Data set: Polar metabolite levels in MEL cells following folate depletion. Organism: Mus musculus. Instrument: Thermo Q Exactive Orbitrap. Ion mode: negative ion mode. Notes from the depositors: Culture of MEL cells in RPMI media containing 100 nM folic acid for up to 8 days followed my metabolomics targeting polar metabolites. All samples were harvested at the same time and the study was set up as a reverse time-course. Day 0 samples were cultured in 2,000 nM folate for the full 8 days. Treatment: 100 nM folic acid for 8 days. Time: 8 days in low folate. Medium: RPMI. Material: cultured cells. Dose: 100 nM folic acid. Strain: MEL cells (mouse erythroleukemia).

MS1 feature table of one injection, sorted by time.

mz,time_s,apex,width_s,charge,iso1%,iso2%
310.903,305,1.9e5,10,-,-,-
194.940,305,1.7e5,9,-,-,-
370.870,305,1.2e5,10,-,-,-
174.955,305,8.8e4,4,-,-,-
233.925,305,7.9e4,23,-,-,-
165.092,305,3.3e4,39,-,-,-
223.135,305,2.9e4,36,-,-,-
241.182,305,2.6e4,10,-,-,-
181.051,307,7.7e4,31,-,-,-
167.035,307,5.9e4,39,-,-,-
328.926,307,3.1e4,13,-,-,-
259.094,307,3.0e4,15,-,-,-
197.958,308,4.6e4,17,-,-,-
213.078,308,3.8e4,46,-,-,-
83.025,308,3.3e4,17,-,-,-
328.046,310,8.2e4,61,-,-,-
272.966,311,6.7e4,28,-,-,-
86.025,311,4.8e4,90,-,-,-
190.019,311,3.2e4,32,-,-,-
275.168,311,3.1e4,32,-,-,-
195.906,311,3.0e4,48,-,-,-
227.166,311,2.9e4,26,-,-,-
172.002,311,2.8e4,26,-,-,-
135.067,313,1.0e5,16,-,-,-
106.041,314,2.4e5,6,-,-,-
107.037,314,1.2e5,10,-,-,-
121.052,314,6.7e4,19,-,-,-
136.052,314,6.4e4,15,-,-,-
148.052,314,6.2e4,15,-,-,-
254.907,314,5.3e4,28,-,-,-
234.922,314,4.9e4,17,-,-,-
110.036,314,4.2e4,26,-,-,-
133.051,314,3.7e4,12,-,-,-
137.105,316,3.6e5,6,-,-,-
226.084,316,2.7e5,17,1,12,-
94.984,316,8.6e4,28,-,-,-
117.037,316,4.0e4,15,-,-,-
132.049,316,2.6e4,10,-,-,-
256.971,317,3.7e5,25,-,-,-
159.030,317,1.6e5,42,-,-,-
258.968,317,1.1e5,26,-,-,-
140.048,317,9.6e4,17,-,-,-
289.993,317,7.0e4,22,-,-,-
178.018,317,3.9e4,46,-,-,-
241.145,317,2.9e4,38,-,-,-
173.119,317,2.7e4,16,-,-,-
291.990,317,2.7e4,15,-,-,-
183.067,317,2.6e4,19,-,-,-
91.040,318,3.1e5,17,-,-,-
146.025,318,4.0e4,61,-,-,-
205.084,318,3.1e4,17,-,-,-
151.052,318,2.9e4,25,-,-,-
129.026,318,2.7e4,20,-,-,-
200.942,318,2.6e4,22,-,-,-
145.984,318,2.6e4,12,-,-,-
84.951,320,2.0e5,26,-,-,-
276.979,320,3.9e4,15,-,-,-
164.036,320,3.7e4,29,-,-,-
220.147,320,2.7e4,39,-,-,-
95.986,321,3.3e4,9,-,-,-
113.061,321,2.7e4,13,-,-,-
167.932,321,2.6e4,16,-,-,-
166.023,323,5.2e4,242,-,-,-
260.130,323,2.9e4,22,-,-,-
269.027,324,9.7e4,27,-,-,-
112.041,324,8.1e4,72,-,-,-
187.073,324,4.9e4,27,-,-,-
192.104,324,3.2e4,52,-,-,-
238.010,324,2.6e4,35,-,-,-
274.982,326,8.5e4,26,-,-,-
145.034,326,6.0e4,56,-,-,-
196.011,326,4.0e4,27,-,-,-
187.062,326,3.4e4,42,-,-,-
128.072,326,2.8e4,30,-,-,-
807.601,326,2.7e4,7,-,-,-
94.984,327,8.4e4,27,-,-,-
78.967,327,3.6e4,48,-,-,-
139.052,327,3.6e4,55,-,-,-
220.888,327,3.0e4,28,-,-,-
239.093,327,2.7e4,13,-,-,-
114.936,329,1.2e5,6,-,-,-
130.047,329,7.1e4,14,-,-,-
347.044,329,6.9e4,14,-,-,-
128.971,329,2.6e4,54,-,-,-
122.968,330,5.4e5,27,-,-,-
130.084,330,2.2e5,12,-,-,-
257.968,330,1.5e5,29,-,-,-
148.034,330,9.4e4,22,-,-,-
130.039,330,9.0e4,22,-,-,-
216.020,330,3.5e4,33,-,-,-
140.072,330,3.5e4,42,-,-,-
373.973,330,3.3e4,42,-,-,-
184.062,330,3.1e4,22,-,-,-
136.101,331,3.4e5,20,-,-,-
136.108,331,6.3e4,20,-,-,-
220.047,331,6.1e4,58,-,-,-
208.078,331,5.6e4,17,-,-,-
242.008,331,4.3e4,48,-,-,-
146.966,331,4.2e4,45,-,-,-
215.065,331,3.3e4,13,-,-,-
226.109,331,3.3e4,30,-,-,-
297.172,331,2.6e4,17,-,-,-
304.105,333,8.8e4,14,-,-,-
188.021,333,8.4e4,65,-,-,-
283.165,333,6.1e4,10,-,-,-
272.884,333,4.7e4,35,-,-,-
251.004,333,4.6e4,39,-,-,-
499.202,333,3.8e4,39,-,-,-
339.328,333,3.3e4,43,-,-,-
170.102,333,3.0e4,7,-,-,-
129.068,333,2.8e4,58,-,-,-
131.085,334,1.5e5,19,-,-,-
217.084,334,6.6e4,69,-,-,-
170.080,334,6.2e4,12,-,-,-
127.052,334,4.2e4,67,-,-,-
385.094,334,3.8e4,27,-,-,-
137.987,334,3.8e4,58,-,-,-
485.187,334,3.5e4,23,-,-,-
297.918,334,3.0e4,10,-,-,-
95.006,334,2.9e4,35,-,-,-
130.083,336,3.3e5,19,-,-,-
232.925,336,2.3e5,7,-,-,-
114.936,336,1.3e5,14,-,-,-
94.978,336,8.7e4,6,-,-,-
158.083,336,7.8e4,56,-,-,-
398.059,336,6.3e4,16,-,-,-
467.194,336,4.1e4,23,-,-,-
316.027,336,4.0e4,214,-,-,-
258.093,336,3.4e4,14,-,-,-
351.114,336,3.3e4,27,-,-,-
307.156,336,3.1e4,26,-,-,-
162.013,336,3.1e4,42,-,-,-
219.078,336,3.0e4,22,-,-,-
296.999,336,2.8e4,16,-,-,-
193.072,337,2.4e5,16,-,-,-
261.007,337,9.0e4,53,-,-,-
126.020,337,7.9e4,77,-,-,-
296.991,337,3.6e4,43,-,-,-
154.051,337,3.3e4,26,-,-,-
101.036,337,2.9e4,35,-,-,-
261.150,337,2.6e4,9,-,-,-
293.998,339,2.4e5,42,-,-,-
129.015,339,7.6e4,23,-,-,-
251.016,339,4.5e4,55,-,-,-
173.119,339,4.0e4,10,-,-,-
275.003,339,4.0e4,45,-,-,-
303.201,339,3.3e4,25,-,-,-
237.150,339,3.0e4,17,-,-,-
381.375,339,2.9e4,32,-,-,-
207.139,339,2.7e4,27,-,-,-
257.090,340,3.1e5,17,-,-,-
252.995,340,5.1e4,72,-,-,-
114.020,342,2.7e5,85,-,-,-
142.015,342,8.3e4,109,-,-,-
156.944,342,7.7e4,94,-,-,-
281.151,342,6.3e4,26,-,-,-
370.870,342,4.8e4,13,-,-,-
130.128,342,4.8e4,10,-,-,-
238.010,342,3.7e4,10,-,-,-
213.078,342,3.6e4,12,-,-,-
145.087,342,2.7e4,16,-,-,-
225.150,342,2.6e4,26,-,-,-
125.047,343,1.3e5,9,-,-,-
94.984,343,6.9e4,30,-,-,-
237.109,343,3.6e4,16,-,-,-
313.090,343,3.4e4,22,-,-,-
201.077,343,3.4e4,17,-,-,-
371.976,344,6.0e4,103,-,-,-
192.043,344,3.2e4,20,-,-,-
102.990,344,2.6e4,10,-,-,-
210.983,346,1.9e5,105,-,-,-
150.002,346,3.5e4,14,-,-,-
185.112,346,3.4e4,87,-,-,-
764.529,346,3.2e4,12,-,-,-
257.925,346,2.6e4,17,-,-,-
129.015,347,6.7e4,12,-,-,-
372.972,349,2.1e5,107,-,-,-
142.999,349,1.2e5,13,-,-,-
223.134,349,2.8e4,33,-,-,-
191.108,350,3.8e4,32,-,-,-
110.036,352,6.6e4,19,-,-,-
211.135,352,3.5e4,40,-,-,-
172.143,352,3.1e4,17,-,-,-
215.129,352,3.0e4,12,-,-,-
151.040,352,2.6e4,12,-,-,-
163.073,353,7.6e4,17,-,-,-
260.010,353,2.6e4,25,-,-,-
130.084,355,1.2e5,10,-,-,-
411.142,355,3.3e4,14,-,-,-
152.072,355,3.2e4,13,-,-,-
125.900,356,8.2e4,16,-,-,-
130.137,356,5.7e4,22,-,-,-
349.243,356,2.8e4,12,-,-,-
125.047,357,5.1e5,19,1,6,-
112.988,357,4.3e5,12,-,-,-
71.014,357,1.8e5,9,-,-,-
89.053,357,3.6e4,46,-,-,-
171.042,357,3.2e4,12,-,-,-
137.004,357,2.6e4,12,-,-,-
121.032,359,7.0e4,26,-,-,-
